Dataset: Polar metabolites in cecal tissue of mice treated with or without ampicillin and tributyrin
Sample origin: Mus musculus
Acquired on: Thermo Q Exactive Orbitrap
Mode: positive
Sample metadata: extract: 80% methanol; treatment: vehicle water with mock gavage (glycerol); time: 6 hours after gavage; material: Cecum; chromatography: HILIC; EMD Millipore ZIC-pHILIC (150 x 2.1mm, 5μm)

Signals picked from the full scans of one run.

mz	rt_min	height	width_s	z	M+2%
205.047	7.79	7.2e4	17	-	-
166.072	7.82	7.4e5	13	1	-
276.180	7.82	3.5e5	15	1	-
273.144	7.82	1.4e5	21	-	-
232.097	7.82	1.0e5	29	-	-
185.128	7.82	9.5e4	27	-	-
143.118	7.82	9.4e4	32	-	-
148.060	7.82	9.0e4	40	-	-
247.075	7.82	6.6e4	21	-	-
256.190	7.82	6.5e4	40	-	-
271.092	7.85	3.4e5	17	1	-
246.133	7.85	8.6e4	34	-	-
206.085	7.85	8.0e4	17	-	-
473.232	7.86	8.2e4	17	1	-
209.102	7.89	6.9e5	21	1	-
129.102	7.89	2.1e5	10	-	-
166.086	7.89	1.2e5	48	-	-
207.113	7.89	6.8e4	23	-	-
139.098	7.95	2.8e5	15	-	-
226.128	7.95	1.9e5	19	-	-
120.102	7.98	2.9e5	17	-	-
129.102	7.98	2.6e5	15	-	-
173.128	7.98	1.1e5	25	-	-
116.143	7.98	7.0e4	36	-	-
246.080	7.98	6.9e4	13	-	-
274.074	7.98	6.7e4	21	-	-
334.165	7.98	6.7e4	21	-	-
494.294	7.99	6.9e4	21	1	-
62.037	8.01	2.6e5	23	-	-
102.128	8.01	2.4e5	95	-	-
176.128	8.01	2.1e5	32	-	-
519.115	8.02	9.3e4	13	1	-
113.034	8.05	6.9e5	15	1	-
245.077	8.05	2.4e5	13	-	-
442.317	8.05	2.6e5	44	1	5
508.182	8.05	1.2e5	17	1	6
497.133	8.05	6.6e4	13	-	-
102.066	8.08	3.8e5	25	-	-
174.112	8.08	3.7e5	25	-	-
250.051	8.08	3.7e5	19	-	-
